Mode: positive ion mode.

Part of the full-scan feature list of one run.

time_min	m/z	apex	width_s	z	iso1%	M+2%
15.88	145.957	2.9e1	4	-	-	-
15.88	715.130	2.1e1	7	-	-	-
15.88	783.488	1.8e1	5	-	-	-
15.89	608.566	8.0e1	8	-	-	-
15.89	610.580	6.5e1	9	-	-	-
15.89	540.511	6.5e1	15	-	-	-
15.89	339.168	5.9e1	4	-	-	-
15.89	666.621	4.3e1	4	-	-	-
15.89	498.459	4.2e1	5	-	-	-
15.89	618.383	4.1e1	4	-	-	-
15.89	553.513	3.8e1	8	-	-	-
15.89	688.627	3.6e1	3	-	-	-
15.89	520.449	3.3e1	9	-	-	-
15.89	601.356	2.0e1	3	-	-	-
15.90	737.416	7.7e1	5	-	-	-
15.90	554.517	7.0e1	7	-	-	-
15.90	636.590	6.8e1	15	-	-	-
15.90	382.180	6.0e1	4	-	-	-
15.90	526.497	5.6e1	20	-	-	-
15.90	605.529	5.4e1	7	-	-	-
15.90	617.361	3.6e1	5	-	-	-
15.90	537.486	2.8e1	4	-	-	-
15.90	575.499	2.8e1	4	-	-	-
15.90	613.498	2.6e1	2	-	-	-
15.90	518.431	2.3e1	5	-	-	-
15.91	538.493	8.1e1	48	-	-	-
15.91	608.558	7.6e1	5	-	-	-
15.91	576.508	7.3e1	11	-	-	-
15.91	660.574	4.9e1	6	-	-	-
15.91	676.617	4.7e1	9	-	-	-
15.91	628.529	4.2e1	8	-	-	-
15.91	690.619	3.7e1	15	-	-	-
15.91	528.496	3.3e1	5	-	-	-
15.91	782.511	3.2e1	4	-	-	-
15.91	653.625	2.1e1	6	-	-	-
15.92	662.592	4.9e1	3	-	-	-
15.92	642.545	4.8e1	4	-	-	-
15.92	589.496	3.8e1	5	-	-	-
15.92	470.445	2.2e1	10	-	-	-
15.92	115.968	1.7e1	5	-	-	-
15.92	650.608	6.4e1	13	-	-	-
15.92	649.595	3.6e1	11	-	-	-
15.92	498.469	2.7e1	4	-	-	-
15.92	398.266	1.6e1	5	-	-	-
15.93	564.507	9.1e1	47	-	-	-
15.93	634.578	7.8e1	6	-	-	-
15.93	534.462	4.3e1	15	-	-	-
15.93	690.631	3.7e1	4	-	-	-
15.93	639.620	3.5e1	5	-	-	-
15.94	674.612	4.8e1	10	-	-	-
15.94	569.538	3.5e1	5	-	-	-
15.94	615.515	3.3e1	4	-	-	-
15.94	142.991	1.8e1	10	-	-	-
15.95	706.652	3.3e1	9	-	-	-
15.95	506.431	3.0e1	5	-	-	-
15.95	558.455	3.0e1	12	-	-	-
15.95	525.483	2.6e1	5	-	-	-
15.95	545.434	1.5e1	4	-	-	-
15.96	604.534	8.3e1	21	-	-	-
15.96	588.507	5.1e1	5	-	-	-
15.96	539.504	3.7e1	6	-	-	-
15.96	611.428	2.0e1	5	-	-	-
15.96	927.164	2.0e1	5	-	-	-
15.96	559.333	1.4e1	4	-	-	-
15.97	510.465	5.8e1	18	-	-	-
15.97	551.492	3.7e1	10	-	-	-
15.97	704.644	3.5e1	9	-	-	-
15.97	573.474	2.6e1	3	-	-	-
15.97	671.565	1.9e1	4	-	-	-
15.97	284.891	1.8e1	2	-	-	-
15.97	568.531	7.5e1	6	-	-	-
15.97	602.513	7.3e1	11	-	-	-
15.97	576.499	6.6e1	6	-	-	-
15.97	632.572	6.6e1	4	-	-	-
15.97	577.510	4.2e1	10	-	-	-
15.97	688.627	3.9e1	7	-	-	-
15.97	631.545	3.2e1	12	-	-	-
15.97	145.954	3.2e1	4	-	-	-
15.97	587.470	2.4e1	4	-	-	-
15.98	590.516	8.4e1	20	-	-	-
15.98	607.541	5.4e1	14	-	-	-
15.98	581.543	4.8e1	5	-	-	-
15.98	565.511	4.8e1	9	-	-	-
15.98	553.516	4.6e1	8	-	-	-
15.98	629.534	2.6e1	7	-	-	-
15.98	691.648	2.3e1	3	-	-	-
15.99	554.523	7.3e1	7	-	-	-
15.99	579.526	5.5e1	8	-	-	-
15.99	397.269	5.4e1	4	-	-	-
15.99	615.355	4.5e1	4	-	-	-
15.99	633.372	4.2e1	5	-	-	-
15.99	635.580	4.0e1	12	-	-	-
15.99	672.593	3.8e1	5	-	-	-
15.99	656.577	3.7e1	3	-	-	-
15.99	645.562	3.0e1	6	-	-	-
15.99	273.154	2.8e1	3	-	-	-
15.99	547.455	2.8e1	18	-	-	-
15.99	541.505	2.7e1	7	-	-	-
15.99	661.607	2.6e1	3	-	-	-
15.99	657.552	2.1e1	4	-	-	-
15.99	519.434	1.5e1	6	-	-	-
16.00	562.491	6.3e1	24	-	-	-
16.00	648.586	5.7e1	6	-	-	-
16.00	646.569	5.3e1	4	-	-	-
16.00	561.473	3.7e1	12	-	-	-
16.00	647.586	2.5e1	4	-	-	-
16.01	642.558	4.6e1	3	-	-	-
16.01	228.192	3.9e1	3	-	-	-
16.01	572.473	3.0e1	4	-	-	-
16.02	250.169	6.5e1	5	-	-	-
16.02	650.596	6.1e1	12	-	-	-
16.02	536.476	5.7e1	10	-	-	-
16.02	589.512	3.6e1	5	-	-	-
16.02	641.533	3.2e1	6	-	-	-
16.02	439.241	3.1e1	3	-	-	-
16.02	223.983	2.8e1	15	-	-	-
16.02	643.528	2.7e1	4	-	-	-
16.02	728.618	1.8e1	5	-	-	-
16.02	315.181	1.8e1	4	-	-	-
16.02	689.618	1.7e1	4	-	-	-
16.02	719.611	1.7e1	4	-	-	-
16.02	821.480	1.4e1	3	-	-	-
16.03	524.481	6.0e1	27	-	-	-
16.03	332.279	5.5e1	5	-	-	-
16.03	548.486	4.6e1	3	-	-	-
16.03	407.250	3.2e1	3	-	-	-
16.03	504.419	1.7e1	5	-	-	-
16.03	622.573	7.6e1	18	-	-	-
16.03	632.557	6.2e1	3	-	-	-
16.03	602.521	5.3e1	8	-	-	-
16.03	310.814	3.6e1	3	-	-	-
16.03	612.592	3.4e1	2	-	-	-
16.03	146.982	3.1e1	25	-	-	-
16.03	533.446	3.1e1	6	-	-	-
16.03	637.610	2.8e1	5	-	-	-
16.03	310.718	2.8e1	3	-	-	-
16.03	615.529	2.7e1	4	-	-	-
16.03	730.669	2.0e1	5	-	-	-
16.03	350.262	1.7e1	5	-	-	-
16.04	592.534	8.8e1	10	-	-	-
16.04	550.492	8.2e1	9	-	-	-
16.04	593.533	5.7e1	11	-	-	-
16.04	413.250	3.6e1	6	-	-	-
16.04	560.467	3.6e1	5	-	-	-
16.04	186.981	2.7e1	5	-	-	-
16.04	243.875	2.4e1	3	-	-	-
16.05	144.984	5.7e1	10	-	-	-
16.05	574.488	5.4e1	12	-	-	-
16.05	143.961	4.6e1	6	-	-	-
16.05	496.444	2.1e1	3	-	-	-
16.05	468.414	1.8e1	5	-	-	-
16.06	594.548	8.5e1	29	-	-	-
16.06	624.587	5.8e1	14	-	-	-
16.06	658.568	5.1e1	13	-	-	-
16.06	642.547	4.6e1	3	-	-	-
16.06	705.641	2.1e1	6	-	-	-
16.07	568.536	7.3e1	5	-	-	-
16.07	648.593	6.1e1	7	-	-	-
16.07	686.599	4.1e1	4	-	-	-
16.07	637.588	3.6e1	5	-	-	-
16.07	542.528	2.6e1	5	-	-	-
16.08	632.562	7.1e1	10	-	-	-
16.08	660.593	6.0e1	8	-	-	-
16.08	638.604	5.9e1	5	-	-	-
16.08	621.567	4.8e1	11	-	-	-
16.08	631.548	3.6e1	4	-	-	-
16.08	643.544	3.0e1	14	-	-	-
16.08	273.155	2.5e1	5	-	-	-
16.08	482.432	2.4e1	5	-	-	-
16.08	671.585	2.2e1	4	-	-	-
16.08	687.593	1.9e1	3	-	-	-
16.08	811.420	1.8e1	4	-	-	-
16.09	582.547	7.4e1	39	-	-	-
16.09	652.604	5.8e1	4	-	-	-
16.09	553.508	4.6e1	6	-	-	-
16.09	672.584	4.2e1	6	-	-	-
16.09	555.521	3.4e1	9	-	-	-
16.09	546.450	2.9e1	5	-	-	-
16.09	537.479	2.8e1	7	-	-	-
16.09	675.622	2.5e1	4	-	-	-
16.09	229.134	2.2e1	3	-	-	-
16.09	756.487	2.1e1	3	-	-	-
16.10	578.519	9.1e1	28	-	-	-
16.10	690.628	5.0e1	7	-	-	-
16.10	560.478	4.9e1	5	-	-	-
16.10	591.525	4.6e1	3	-	-	-
16.10	496.454	2.9e1	4	-	-	-
16.10	625.600	2.7e1	4	-	-	-
16.10	507.438	1.7e1	5	-	-	-
16.11	576.507	7.6e1	11	-	-	-
16.11	616.535	6.5e1	14	-	-	-
16.11	583.560	3.5e1	4	-	-	-
16.11	626.602	3.2e1	4	-	-	-
16.11	633.363	2.9e1	6	-	-	-
16.11	528.508	2.5e1	4	-	-	-
16.11	532.449	2.4e1	6	-	-	-
16.11	618.383	2.2e1	4	-	-	-
16.11	571.438	1.9e1	4	-	-	-
16.12	536.484	6.5e1	12	-	-	-
16.12	588.501	6.2e1	18	-	-	-
16.12	526.489	4.8e1	7	-	-	-
16.12	607.551	4.2e1	6	-	-	-
16.12	611.562	3.4e1	3	-	-	-
16.12	730.640	2.3e1	5	-	-	-
16.13	647.572	4.3e1	6	-	-	-
16.13	551.485	3.7e1	5	-	-	-
16.13	136.026	1.6e1	5	-	-	-
16.13	419.287	1.6e1	7	-	-	-
16.14	646.575	6.3e1	20	-	-	-
16.14	540.503	5.7e1	9	-	-	-
16.14	605.532	5.5e1	6	-	-	-
16.14	579.527	5.1e1	7	-	-	-
16.14	535.450	2.6e1	3	-	-	-
16.14	625.578	2.6e1	5	-	-	-
16.14	714.639	2.5e1	5	-	-	-
16.14	158.967	2.0e1	13	-	-	-
16.14	748.647	1.9e1	5	-	-	-
16.14	615.345	1.7e1	6	1	64	-
16.14	622.576	8.4e1	14	-	-	-
16.14	688.614	4.3e1	8	-	-	-
16.14	663.600	3.6e1	6	-	-	-
16.14	494.430	2.8e1	4	-	-	-
16.14	547.465	2.2e1	5	-	-	-
16.14	734.675	1.7e1	11	-	-	-
16.15	679.648	2.5e1	4	-	-	-
16.15	513.485	2.1e1	5	-	-	-
16.16	594.544	8.8e1	8	1	50	-
16.16	636.587	7.6e1	13	-	-	-
16.16	608.556	7.5e1	7	-	-	-
16.16	576.498	6.8e1	9	-	-	-
16.16	568.539	6.8e1	3	-	-	-
16.16	540.512	5.3e1	12	-	-	-
16.16	525.481	3.3e1	3	-	-	-
16.16	186.144	1.6e1	5	-	-	-
16.17	590.523	7.4e1	12	-	-	-
16.17	290.193	6.2e1	4	-	-	-
16.17	630.540	5.7e1	4	-	-	-
16.17	599.370	5.1e1	6	-	-	-
16.17	649.605	3.7e1	5	-	-	-
16.17	301.279	3.4e1	2	-	-	-
16.17	520.448	2.5e1	6	-	-	-
16.17	542.529	2.3e1	6	-	-	-
16.17	484.451	2.1e1	9	-	-	-
16.17	710.610	1.6e1	4	-	-	-
16.18	143.959	4.0e1	16	-	-	-
16.18	673.578	2.6e1	7	-	-	-
16.18	523.462	2.3e1	7	-	-	-
16.18	487.338	1.6e1	4	-	-	-
16.19	607.549	5.4e1	14	-	-	-
16.19	548.483	4.6e1	3	-	-	-
16.19	563.496	3.3e1	3	-	-	-
16.19	716.642	3.0e1	9	-	-	-
16.19	498.471	3.0e1	4	-	-	-
16.19	561.469	2.5e1	4	-	-	-
16.19	383.251	2.2e1	5	-	-	-
16.19	624.590	4.9e1	2	-	-	-
16.19	642.555	3.8e1	5	-	-	-
16.19	659.564	3.3e1	15	-	-	-
16.19	535.465	2.2e1	4	-	-	-
16.19	507.426	1.5e1	3	-	-	-
16.20	618.552	6.5e1	5	-	-	-
16.20	700.612	3.2e1	6	-	-	-
16.20	496.461	3.2e1	5	-	-	-
16.20	654.532	3.2e1	5	-	-	-
16.20	597.569	3.1e1	7	-	-	-
16.21	579.516	4.8e1	5	-	-	-
16.21	628.537	4.5e1	9	-	-	-
16.21	686.598	3.6e1	2	-	-	-
16.21	600.512	3.6e1	5	-	-	-
16.22	638.606	6.3e1	3	-	-	-
16.22	601.496	4.2e1	4	-	-	-
16.22	642.541	3.0e1	4	-	-	-
16.22	572.473	2.8e1	5	-	-	-
16.22	158.961	2.3e1	7	-	-	-
16.23	592.531	9.3e1	10	-	-	-
16.23	534.463	3.4e1	6	-	-	-
16.23	102.131	2.8e1	11	-	-	-
16.23	406.306	1.8e1	10	-	-	-
16.24	618.544	8.4e1	27	-	-	-
16.24	664.619	7.0e1	31	-	-	-
16.24	610.574	6.3e1	13	-	-	-
16.24	103.962	2.3e1	15	-	-	-
16.25	604.531	7.6e1	7	-	-	-
16.25	567.516	4.5e1	10	-	-	-
16.25	614.524	4.1e1	8	-	-	-
16.25	680.630	4.1e1	4	-	-	-
16.25	551.496	3.4e1	6	-	-	-
16.25	563.486	3.4e1	4	-	-	-
16.25	677.624	3.2e1	11	-	-	-
16.25	629.521	3.1e1	6	-	-	-
16.25	578.526	8.9e1	7	-	-	-
16.25	678.624	4.9e1	4	-	-	-
16.25	603.516	4.5e1	8	-	-	-
16.25	570.563	2.8e1	5	-	-	-
16.25	124.088	1.7e1	6	-	-	-
16.25	500.475	1.7e1	6	-	-	-
16.26	581.533	5.2e1	16	-	-	-
16.26	146.983	3.5e1	9	-	-	-
16.26	556.529	2.9e1	6	-	-	-
16.26	730.641	2.6e1	5	-	-	-
16.26	265.958	2.4e1	2	-	-	-
16.26	513.493	1.6e1	5	-	-	-
16.27	608.562	8.2e1	4	-	-	-
16.27	593.541	5.9e1	11	-	-	-
16.27	526.489	4.4e1	5	-	-	-
16.27	670.567	3.4e1	8	-	-	-
16.27	703.639	2.8e1	5	-	-	-
16.27	541.512	2.0e1	4	-	-	-
16.27	470.435	1.8e1	5	-	-	-
16.27	492.412	1.7e1	3	-	-	-
16.28	648.588	7.0e1	9	-	-	-
16.28	676.614	5.1e1	3	-	-	-
16.28	702.617	4.2e1	8	-	-	-
16.28	510.456	3.9e1	9	-	-	-
16.28	704.631	3.8e1	6	-	-	-
16.28	623.563	3.8e1	4	-	-	-
16.28	555.525	2.8e1	4	-	-	-
16.29	660.598	5.7e1	7	-	-	-
16.29	635.580	5.1e1	5	-	-	-
16.29	595.549	5.0e1	9	-	-	-
16.29	690.622	4.7e1	9	-	-	-
16.29	512.473	3.9e1	6	-	-	-
16.29	569.543	3.2e1	10	-	-	-
16.29	185.116	1.5e1	7	-	-	-
16.30	650.604	7.0e1	16	-	-	-
16.30	579.517	4.9e1	15	-	-	-
16.30	551.483	3.0e1	3	-	-	-
16.30	226.944	2.9e1	3	-	-	-
16.30	712.619	2.8e1	8	-	-	-
16.30	643.553	2.5e1	4	-	-	-
16.30	129.993	2.1e1	4	-	-	-
16.30	310.290	1.7e1	4	-	-	-
16.30	170.090	1.4e1	5	-	-	-
16.30	548.481	5.3e1	5	-	-	-
16.30	656.561	3.2e1	3	-	-	-
16.30	525.467	2.8e1	7	-	-	-
16.30	158.965	2.6e1	6	-	-	-
16.30	559.434	2.2e1	6	-	-	-
16.30	734.681	2.2e1	5	-	-	-
16.30	182.961	2.0e1	6	-	-	-
16.30	243.878	1.8e1	9	-	-	-
16.30	471.312	1.7e1	4	-	-	-
16.31	607.245	6.9e1	3	-	-	-
16.31	605.537	4.8e1	12	-	-	-
16.31	510.469	4.4e1	11	-	-	-
16.31	645.549	3.3e1	5	-	-	-
16.31	575.485	3.2e1	13	-	-	-
16.31	484.456	2.1e1	5	-	-	-
16.31	250.169	2.0e1	5	-	-	-
16.32	590.526	7.8e1	3	-	-	-
16.32	536.474	5.6e1	22	-	-	-
16.32	619.541	5.3e1	5	-	-	-
16.32	588.506	5.3e1	8	-	-	-
16.32	441.278	3.7e1	3	-	-	-
16.32	589.509	3.5e1	5	-	-	-
16.32	718.655	2.9e1	5	-	-	-
16.32	520.447	2.6e1	4	-	-	-
16.33	568.537	7.8e1	29	-	-	-
16.33	632.566	6.8e1	4	-	-	-
16.33	633.558	4.4e1	8	-	-	-
16.33	658.577	4.4e1	5	-	-	-
16.33	678.630	4.1e1	12	-	-	-
16.33	553.500	4.1e1	3	-	-	-
16.33	535.457	2.8e1	7	-	-	-
16.33	617.082	2.0e1	3	-	-	-
16.33	519.434	1.9e1	5	-	-	-
16.34	573.473	2.9e1	8	-	-	-
16.34	671.557	2.4e1	5	-	-	-
16.34	780.494	1.6e1	4	-	-	-
16.34	557.538	1.5e1	4	-	-	-
16.35	634.574	8.9e1	25	-	-	-
16.35	616.534	4.9e1	5	-	-	-
16.35	565.498	4.2e1	21	-	-	-
16.35	577.512	3.9e1	4	-	-	-
16.35	563.496	3.8e1	12	-	-	-
16.35	621.389	2.5e1	9	-	-	-
16.35	772.691	1.6e1	4	-	-	-
16.35	103.960	1.5e1	5	-	-	-
16.35	566.528	8.0e1	7	-	-	-
16.35	574.495	3.8e1	4	-	-	-
16.35	546.465	3.4e1	5	-	-	-
16.35	484.443	1.7e1	4	-	-	-
16.36	593.534	5.6e1	6	-	-	-
16.36	652.616	5.2e1	5	-	-	-
16.36	630.559	5.1e1	5	-	-	-
16.36	609.565	5.0e1	9	-	-	-
16.36	534.458	3.8e1	23	-	-	-
16.36	482.429	2.8e1	4	-	-	-
16.36	561.468	2.5e1	5	-	-	-
16.36	514.506	2.3e1	5	-	-	-
16.37	592.539	9.2e1	7	-	-	-
16.37	144.983	7.2e1	36	-	-	-
16.37	610.568	5.9e1	6	-	-	-
16.37	548.465	4.3e1	5	-	-	-
16.37	629.525	3.0e1	5	-	-	-
16.37	627.509	2.6e1	5	-	-	-
16.37	668.545	2.5e1	5	-	-	-
16.37	136.024	1.6e1	11	-	-	-
16.37	929.139	1.5e1	5	-	-	-
16.38	618.546	6.5e1	5	-	-	-
